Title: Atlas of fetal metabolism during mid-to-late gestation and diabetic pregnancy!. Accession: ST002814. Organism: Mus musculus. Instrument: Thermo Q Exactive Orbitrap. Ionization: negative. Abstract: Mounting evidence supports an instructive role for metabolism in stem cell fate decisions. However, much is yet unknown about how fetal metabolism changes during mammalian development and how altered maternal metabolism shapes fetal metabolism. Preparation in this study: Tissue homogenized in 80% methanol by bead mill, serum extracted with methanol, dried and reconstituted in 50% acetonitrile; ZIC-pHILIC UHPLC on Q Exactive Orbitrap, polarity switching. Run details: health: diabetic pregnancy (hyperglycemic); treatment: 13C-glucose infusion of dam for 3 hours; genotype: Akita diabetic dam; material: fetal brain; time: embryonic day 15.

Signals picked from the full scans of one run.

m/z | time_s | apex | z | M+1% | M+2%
236.9195 | 726 | 1.5e4 | - | - | -
320.8932 | 726 | 1.1e4 | - | - | -
206.9353 | 726 | 1.1e4 | - | - | -
354.8760 | 726 | 1.0e4 | - | - | -
138.9395 | 730 | 3.5e4 | - | - | -
297.1509 | 730 | 1.2e4 | - | - | -
171.9582 | 730 | 1.2e4 | - | - | -
187.9033 | 730 | 1.2e4 | - | - | -
232.9227 | 734 | 4.0e4 | - | - | -
194.9331 | 734 | 1.5e4 | - | - | -
270.8866 | 734 | 1.2e4 | - | - | -
197.9009 | 734 | 1.1e4 | - | - | -
83.9923 | 734 | 9.6e3 | - | - | -
154.9452 | 737 | 5.7e4 | - | - | -
287.0370 | 737 | 4.5e4 | - | - | -
173.9555 | 737 | 4.4e4 | - | - | -
285.0360 | 737 | 3.8e4 | - | - | -
309.0508 | 737 | 3.6e4 | - | - | -
174.9527 | 737 | 2.8e4 | - | - | -
184.9517 | 737 | 2.2e4 | - | - | -
265.0433 | 737 | 2.1e4 | - | - | -
233.1011 | 737 | 1.9e4 | - | - | -
200.0012 | 737 | 9.6e3 | - | - | -
197.9558 | 737 | 9.4e3 | - | - | -
319.0611 | 741 | 2.2e5 | - | - | -
185.0886 | 741 | 1.7e5 | - | - | -
265.0553 | 741 | 1.5e5 | - | - | -
170.9948 | 741 | 1.4e5 | - | - | -
313.1836 | 741 | 1.3e5 | - | - | -
203.0866 | 741 | 1.1e5 | - | - | -
115.9187 | 741 | 9.9e4 | - | - | -
219.0644 | 741 | 7.4e4 | - | - | -
245.0216 | 741 | 7.2e4 | - | - | -
229.0786 | 741 | 6.8e4 | - | - | -
331.1815 | 741 | 5.3e4 | - | - | -
291.0533 | 741 | 4.7e4 | - | - | -
209.0072 | 741 | 4.3e4 | - | - | -
269.0713 | 741 | 4.2e4 | - | - | -
251.0606 | 741 | 4.1e4 | - | - | -
243.0794 | 741 | 4.1e4 | - | - | -
223.0861 | 741 | 3.9e4 | - | - | -
238.1066 | 741 | 2.8e4 | - | - | -
170.0994 | 741 | 2.7e4 | - | - | -
258.9191 | 741 | 2.5e4 | - | - | -
334.1397 | 741 | 2.3e4 | - | - | -
293.1739 | 741 | 2.2e4 | - | - | -
212.0869 | 741 | 2.2e4 | - | - | -
146.0933 | 741 | 1.8e4 | - | - | -
361.1480 | 741 | 1.7e4 | - | - | -
205.0844 | 741 | 1.5e4 | - | - | -
226.1066 | 741 | 1.4e4 | - | - | -
99.0062 | 741 | 1.2e4 | - | - | -
72.9679 | 741 | 1.1e4 | - | - | -
260.1273 | 741 | 1.1e4 | - | - | -
240.1416 | 741 | 1.0e4 | - | - | -
269.0216 | 741 | 9.9e3 | - | - | -
462.0008 | 744 | 7.3e4 | - | - | -
461.9862 | 744 | 4.9e4 | - | - | -
510.1284 | 744 | 4.4e4 | - | - | -
526.0923 | 744 | 3.9e4 | - | - | -
483.9817 | 744 | 3.3e4 | - | - | -
139.0049 | 744 | 2.2e4 | - | - | -
316.8878 | 744 | 2.2e4 | - | - | -
188.0910 | 744 | 1.9e4 | - | - | -
156.0646 | 744 | 1.8e4 | - | - | -
351.1807 | 744 | 1.4e4 | - | - | -
254.2471 | 744 | 1.4e4 | - | - | -
201.0748 | 744 | 1.3e4 | - | - | -
187.0591 | 744 | 1.0e4 | - | - | -
440.0180 | 747 | 1.4e5 | 1 | 14 | -
488.1335 | 747 | 9.5e4 | 1 | 25 | -
707.0714 | 747 | 6.6e4 | - | - | -
490.1211 | 747 | 6.3e4 | - | - | -
553.1296 | 747 | 5.4e4 | - | - | -
510.1124 | 747 | 5.0e4 | - | - | -
723.0399 | 747 | 4.5e4 | - | - | -
98.9649 | 747 | 4.5e4 | - | - | -
504.1112 | 747 | 3.9e4 | - | - | -
441.9663 | 747 | 2.3e4 | - | - | -
512.1040 | 747 | 2.1e4 | - | - | -
246.9597 | 747 | 2.0e4 | - | - | -
365.0124 | 747 | 1.9e4 | - | - | -
100.0384 | 747 | 1.8e4 | - | - | -
446.0147 | 747 | 1.6e4 | - | - | -
629.1217 | 747 | 1.6e4 | - | - | -
126.0540 | 747 | 1.5e4 | - | - | -
896.1729 | 747 | 1.4e4 | - | - | -
441.0078 | 747 | 1.4e4 | - | - | -
199.0957 | 747 | 1.3e4 | - | - | -
172.0959 | 747 | 1.2e4 | - | - | -
116.0779 | 747 | 1.1e4 | - | - | -
532.0949 | 747 | 1.1e4 | - | - | -
278.2472 | 747 | 1.1e4 | - | - | -
226.9519 | 747 | 1.1e4 | - | - | -
685.0927 | 750 | 2.0e5 | 1 | 29 | -
80.0152 | 750 | 1.2e5 | - | - | -
531.1460 | 750 | 1.2e5 | 1 | 26 | -
679.0790 | 750 | 9.7e4 | - | - | -
502.0094 | 750 | 8.9e4 | 1 | 19 | -
196.0593 | 750 | 8.7e4 | - | - | -
173.0070 | 750 | 8.4e4 | - | - | -
182.9343 | 750 | 8.4e4 | - | - | -
182.9867 | 750 | 8.2e4 | - | - | -
358.0064 | 750 | 7.8e4 | - | - | -
71.2375 | 750 | 7.5e4 | - | - | -
150.5201 | 750 | 7.5e4 | - | - | -
701.0589 | 750 | 6.6e4 | - | - | -
761.0853 | 750 | 6.1e4 | 1 | 21 | -
423.0364 | 750 | 4.9e4 | - | - | -
852.2140 | 750 | 4.8e4 | 1 | 36 | -
362.0282 | 750 | 3.8e4 | - | - | -
783.0661 | 750 | 3.7e4 | - | - | -
107.5201 | 750 | 2.9e4 | - | - | -
184.9309 | 750 | 2.8e4 | - | - | -
86.0225 | 750 | 2.8e4 | - | - | -
129.5150 | 750 | 2.2e4 | - | - | -
71.2365 | 750 | 2.2e4 | - | - | -
152.0697 | 750 | 2.0e4 | - | - | -
73.6788 | 750 | 1.9e4 | - | - | -
478.0017 | 750 | 1.7e4 | - | - | -
172.0230 | 750 | 1.6e4 | - | - | -
213.1840 | 750 | 1.6e4 | - | - | -
441.9805 | 750 | 1.5e4 | - | - | -
160.0234 | 750 | 1.5e4 | - | - | -
112.9973 | 750 | 1.5e4 | - | - | -
237.1321 | 750 | 1.5e4 | - | - | -
532.5353 | 750 | 1.4e4 | - | - | -
745.0180 | 750 | 1.3e4 | - | - | -
113.0337 | 750 | 1.2e4 | - | - | -
155.0693 | 750 | 1.2e4 | - | - | -
424.0330 | 753 | 2.1e5 | 1 | 18 | -
137.5306 | 753 | 1.6e5 | - | - | -
172.0594 | 753 | 1.4e5 | - | - | -
342.0297 | 753 | 1.3e5 | 1 | 24 | 15
984.1762 | 753 | 1.3e5 | 1 | 38 | -
320.0347 | 753 | 1.1e5 | - | - | -
284.0392 | 753 | 9.9e4 | - | - | -
380.0262 | 753 | 6.3e4 | - | - | -
301.9890 | 753 | 5.8e4 | - | - | -
665.0875 | 753 | 5.6e4 | - | - | -
398.0360 | 753 | 5.0e4 | - | - | -
302.0352 | 753 | 4.4e4 | - | - | -
73.6800 | 753 | 4.3e4 | - | - | -
417.9897 | 753 | 3.9e4 | - | - | -
182.9787 | 753 | 3.6e4 | - | - | -
687.0683 | 753 | 3.2e4 | - | - | -
874.1943 | 753 | 3.0e4 | - | - | -
362.0159 | 753 | 3.0e4 | - | - | -
129.0269 | 753 | 3.0e4 | - | - | -
213.0620 | 753 | 2.9e4 | - | - | -
182.9956 | 753 | 2.7e4 | - | - | -
346.0561 | 753 | 2.5e4 | - | - | -
75.5125 | 753 | 2.4e4 | - | - | -
159.5465 | 753 | 2.2e4 | - | - | -
191.0463 | 753 | 2.1e4 | - | - | -
129.9982 | 753 | 1.8e4 | - | - | -
214.0690 | 753 | 1.5e4 | - | - | -
171.0755 | 753 | 1.4e4 | - | - | -
184.9762 | 753 | 1.2e4 | - | - | -
132.9652 | 753 | 1.2e4 | - | - | -
166.0756 | 753 | 1.1e4 | - | - | -
358.0160 | 757 | 1.1e5 | 1 | 16 | -
440.0049 | 757 | 6.2e4 | - | - | -
302.1060 | 757 | 6.1e4 | - | - | -
244.1645 | 757 | 2.8e4 | - | - | -
501.0133 | 757 | 2.3e4 | - | - | -
360.0400 | 757 | 2.1e4 | - | - | -
182.8959 | 757 | 2.0e4 | - | - | -
269.2468 | 757 | 1.5e4 | - | - | -
169.0852 | 757 | 1.5e4 | - | - | -
172.1403 | 757 | 1.2e4 | - | - | -
182.9898 | 760 | 7.6e4 | - | - | -
364.0112 | 760 | 6.7e4 | - | - | -
306.1646 | 760 | 5.4e4 | - | - | -
379.9985 | 760 | 3.3e4 | - | - | -
184.9855 | 760 | 2.7e4 | - | - | -
535.9918 | 760 | 1.9e4 | - | - | -
702.0609 | 760 | 1.6e4 | - | - | -
144.1090 | 760 | 1.5e4 | - | - | -
99.0068 | 760 | 1.3e4 | - | - | -
201.0860 | 760 | 1.3e4 | - | - | -
127.0381 | 760 | 1.1e4 | - | - | -
138.9084 | 760 | 1.0e4 | - | - | -
386.0054 | 764 | 6.2e4 | - | - | -
198.9524 | 764 | 3.9e4 | - | - | -
379.9865 | 764 | 2.4e4 | - | - | -
575.1101 | 764 | 2.3e4 | - | - | -
385.9927 | 764 | 2.0e4 | - | - | -
251.0606 | 764 | 1.7e4 | - | - | -
285.0359 | 764 | 1.6e4 | - | - | -
557.9740 | 764 | 1.5e4 | - | - | -
269.0714 | 764 | 1.5e4 | - | - | -
265.0431 | 764 | 1.2e4 | - | - | -
269.0591 | 764 | 1.0e4 | - | - | -
195.9038 | 767 | 1.8e5 | 1 | 8 | -
272.8814 | 767 | 1.5e5 | - | - | -
273.8813 | 767 | 3.8e4 | - | - | -
290.8919 | 767 | 2.5e4 | - | - | -
313.1833 | 767 | 2.1e4 | - | - | -
350.8575 | 767 | 1.7e4 | - | - | -
274.8788 | 767 | 1.6e4 | - | - | -
287.0368 | 767 | 1.5e4 | - | - | -
182.9545 | 770 | 6.7e4 | - | - | -
182.9867 | 770 | 6.6e4 | - | - | -
182.9541 | 770 | 6.6e4 | - | - | -
192.9095 | 770 | 6.0e4 | - | - | -
494.1704 | 770 | 4.2e4 | - | - | -
196.9013 | 770 | 4.2e4 | - | - | -
516.1534 | 770 | 4.0e4 | - | - | -
538.1354 | 770 | 2.8e4 | - | - | -
184.9505 | 770 | 2.2e4 | - | - | -
184.9523 | 770 | 1.8e4 | - | - | -
336.8961 | 770 | 1.5e4 | - | - | -
138.9855 | 770 | 1.3e4 | - | - | -
118.9308 | 770 | 1.1e4 | - | - | -
273.8891 | 770 | 1.1e4 | - | - | -
238.8682 | 770 | 1.0e4 | - | - | -
319.0611 | 773 | 6.6e4 | - | - | -
112.9354 | 773 | 3.4e4 | - | - | -
173.0434 | 773 | 1.4e4 | - | - | -
341.1893 | 777 | 3.9e4 | - | - | -
173.1097 | 777 | 2.6e4 | - | - | -
94.9816 | 777 | 9.5e3 | - | - | -
369.1951 | 780 | 1.9e5 | 1 | 13 | -
347.2135 | 780 | 1.2e5 | 1 | 12 | -
293.0613 | 780 | 9.9e4 | - | - | -
271.0795 | 780 | 8.2e4 | - | - | -
384.1895 | 780 | 7.9e4 | 1 | 17 | -
178.0578 | 780 | 6.8e4 | - | - | -
229.0600 | 780 | 6.7e4 | - | - | -
253.0748 | 780 | 6.1e4 | - | - | -
391.1772 | 780 | 6.1e4 | - | - | -
257.0849 | 780 | 5.6e4 | - | - | -
154.0601 | 780 | 5.3e4 | - | - | -
362.1453 | 780 | 4.6e4 | - | - | -
315.0428 | 780 | 4.1e4 | - | - | -
295.0315 | 780 | 3.8e4 | - | - | -
211.0581 | 780 | 3.5e4 | - | - | -
521.3236 | 780 | 3.4e4 | - | - | -
156.0758 | 780 | 2.6e4 | - | - | -
343.0608 | 780 | 2.5e4 | - | - | -
391.1646 | 780 | 2.3e4 | - | - | -
381.2003 | 780 | 2.1e4 | - | - | -
445.1897 | 780 | 1.9e4 | - | - | -
407.0460 | 780 | 1.7e4 | - | - | -
337.0250 | 780 | 1.7e4 | - | - | -
475.1597 | 780 | 1.6e4 | - | - | -
295.0404 | 780 | 1.6e4 | - | - | -
315.0302 | 780 | 1.6e4 | - | - | -
293.0490 | 780 | 1.6e4 | - | - | -
385.1592 | 780 | 1.5e4 | - | - | -
485.0224 | 780 | 1.4e4 | - | - | -
565.2892 | 780 | 1.3e4 | - | - | -
262.0754 | 780 | 1.1e4 | - | - | -
215.0798 | 780 | 1.1e4 | - | - | -
407.1404 | 780 | 1.1e4 | - | - | -
235.0769 | 784 | 1.3e5 | 1 | 8 | -
154.9453 | 784 | 8.8e4 | - | - | -
279.0667 | 784 | 7.7e4 | - | - | -
213.0824 | 784 | 7.6e4 | - | - | -
301.0485 | 784 | 7.2e4 | - | - | -
174.0998 | 784 | 6.0e4 | - | - | -
174.9527 | 784 | 4.8e4 | - | - | -
118.0490 | 784 | 4.2e4 | - | - | -
319.0464 | 784 | 2.9e4 | - | - | -
251.0923 | 784 | 2.8e4 | - | - | -
182.9439 | 784 | 2.7e4 | - | - | -
335.0238 | 784 | 2.2e4 | - | - | -
195.0491 | 784 | 1.9e4 | - | - | -
467.1721 | 784 | 1.8e4 | - | - | -
173.1166 | 784 | 1.7e4 | - | - | -
317.0219 | 784 | 1.7e4 | - | - | -
182.9267 | 784 | 1.5e4 | - | - | -
489.1545 | 784 | 1.4e4 | - | - | -
222.0827 | 784 | 1.3e4 | - | - | -
329.0693 | 784 | 1.2e4 | - | - | -
384.1273 | 784 | 9.8e3 | - | - | -
232.9228 | 787 | 5.9e4 | - | - | -
341.0406 | 787 | 1.5e4 | - | - | -
251.0509 | 787 | 1.5e4 | - | - | -
385.0301 | 787 | 1.1e4 | - | - | -
255.0725 | 787 | 9.5e3 | - | - | -
317.8716 | 790 | 2.0e4 | - | - | -
94.9756 | 790 | 1.0e4 | - | - | -
331.0077 | 790 | 9.9e3 | - | - | -
173.9555 | 794 | 7.3e4 | 1 | 13 | -
276.9304 | 794 | 1.8e4 | - | - | -
194.9444 | 794 | 1.4e4 | - | - | -
233.9223 | 794 | 1.1e4 | - | - | -
310.8999 | 794 | 1.0e4 | - | - | -
212.9997 | 794 | 9.8e3 | - | - | -
182.9339 | 797 | 7.2e4 | - | - | -
178.9012 | 797 | 1.7e4 | - | - | -
153.0649 | 797 | 1.4e4 | - | - | -
216.9264 | 797 | 1.3e4 | - | - | -
220.9343 | 804 | 1.9e4 | - | - | -
94.9693 | 804 | 1.4e4 | - | - | -
94.9911 | 807 | 1.7e5 | - | - | -
118.9496 | 807 | 4.8e4 | - | - | -
224.0470 | 807 | 4.4e4 | - | - | -
493.0664 | 807 | 1.2e4 | - | - | -
197.9559 | 807 | 1.1e4 | - | - | -
449.1017 | 811 | 1.8e5 | 1 | 18 | 6
182.9364 | 811 | 6.7e4 | - | - | -
471.0837 | 811 | 3.4e4 | - | - | -
136.9601 | 811 | 3.1e4 | - | - | -
298.9113 | 811 | 2.2e4 | - | - | -
184.9331 | 811 | 2.1e4 | - | - | -
286.0113 | 811 | 2.1e4 | - | - | -
258.8898 | 811 | 1.3e4 | - | - | -
236.9195 | 811 | 1.1e4 | - | - | -
167.0517 | 811 | 1.0e4 | - | - | -
267.0906 | 811 | 1.0e4 | - | - | -
216.9138 | 811 | 9.9e3 | - | - | -
209.0999 | 814 | 6.8e4 | - | - | -
249.0927 | 814 | 1.9e4 | - | - | -
293.0824 | 814 | 1.4e4 | - | - | -
307.0769 | 814 | 1.3e4 | - | - | -
227.0980 | 814 | 1.2e4 | - | - | -
315.0640 | 814 | 1.2e4 | - | - | -
240.8877 | 814 | 1.0e4 | - | - | -
158.9420 | 818 | 5.9e4 | - | - | -
136.9476 | 818 | 3.1e4 | - | - | -
192.9175 | 818 | 2.2e4 | - | - | -
152.9249 | 818 | 1.8e4 | - | - | -
242.9119 | 818 | 9.7e3 | - | - | -
196.9266 | 821 | 1.5e4 | - | - | -
180.9503 | 821 | 1.3e4 | - | - | -
320.8934 | 821 | 1.1e4 | - | - | -
307.9931 | 824 | 1.2e4 | - | - | -
106.0391 | 828 | 9.7e3 | - | - | -
282.8537 | 831 | 7.0e4 | - | - | -
378.8406 | 831 | 1.9e4 | - | - | -
138.9302 | 831 | 1.8e4 | - | - | -
358.8477 | 831 | 1.7e4 | - | - | -
240.8941 | 831 | 1.7e4 | - | - | -
278.8695 | 831 | 1.6e4 | - | - | -
240.8688 | 831 | 1.4e4 | - | - | -
146.9189 | 831 | 1.1e4 | - | - | -
298.8273 | 831 | 1.0e4 | - | - | -
260.8718 | 835 | 1.8e5 | - | - | -
118.9403 | 835 | 8.7e4 | - | - | -
300.8515 | 835 | 2.5e4 | - | - | -
322.8456 | 835 | 2.1e4 | - | - | -
208.9328 | 835 | 1.8e4 | - | - | -
280.8586 | 835 | 1.5e4 | - | - | -
471.9584 | 835 | 1.5e4 | - | - | -
276.8456 | 835 | 1.4e4 | - | - | -
340.8441 | 835 | 1.3e4 | - | - | -
380.8297 | 835 | 1.3e4 | - | - | -
388.8176 | 835 | 1.1e4 | - | - | -
182.9441 | 846 | 1.9e4 | - | - | -
183.0281 | 849 | 1.6e4 | - | - | -
358.8353 | 853 | 2.9e4 | - | - | -
320.8598 | 853 | 1.5e4 | - | - | -
158.9233 | 856 | 1.6e5 | - | - | -
340.8374 | 856 | 1.3e5 | - | - | -
362.8195 | 856 | 4.3e4 | - | - | -
178.9133 | 856 | 4.0e4 | - | - | -
384.8012 | 856 | 2.1e4 | - | - | -
380.8172 | 856 | 2.0e4 | - | - | -
438.8138 | 856 | 1.4e4 | - | - | -
186.9023 | 856 | 1.2e4 | - | - | -
83.9923 | 856 | 1.1e4 | - | - | -
551.9245 | 856 | 1.1e4 | - | - | -
218.8965 | 856 | 1.0e4 | - | - | -
360.8241 | 856 | 9.9e3 | - | - | -
174.9159 | 860 | 1.3e4 | - | - | -
388.8889 | 860 | 1.0e4 | - | - | -
182.8961 | 863 | 1.7e4 | - | - | -
182.9397 | 870 | 1.3e4 | - | - | -
123.9445 | 881 | 3.2e4 | - | - | -
105.9340 | 881 | 2.7e4 | - | - | -
182.9794 | 881 | 2.5e4 | - | - | -
194.9381 | 881 | 2.1e4 | - | - | -
290.0149 | 885 | 1.7e4 | - | - | -
416.8307 | 885 | 1.1e4 | - | - | -
420.8035 | 888 | 1.5e4 | - | - | -
165.9413 | 888 | 1.0e4 | - | - | -
398.8214 | 892 | 6.9e4 | - | - | -
209.8912 | 892 | 3.0e4 | - | - | -
198.9068 | 892 | 1.4e4 | - | - | -
438.8007 | 892 | 1.3e4 | - | - | -
420.7910 | 892 | 1.2e4 | - | - | -
94.9817 | 892 | 1.1e4 | - | - | -
330.9111 | 892 | 1.0e4 | - | - | -
297.1508 | 895 | 1.4e4 | - | - | -
152.9691 | 895 | 1.3e4 | - | - | -
430.8698 | 895 | 1.2e4 | - | - | -
76.9896 | 902 | 1.4e4 | - | - | -
183.0281 | 906 | 2.6e4 | - | - | -
75.9928 | 906 | 1.1e4 | - | - | -
182.9867 | 909 | 5.9e4 | - | - | -
176.9400 | 913 | 3.7e4 | - | - | -
182.8981 | 916 | 1.6e4 | - | - | -
268.0693 | 920 | 3.3e4 | - | - | -
132.9823 | 920 | 2.6e4 | - | - | -
185.0263 | 923 | 9.4e3 | - | - | -
106.0392 | 927 | 1.0e4 | - | - | -
407.8989 | 934 | 1.9e4 | - | - | -
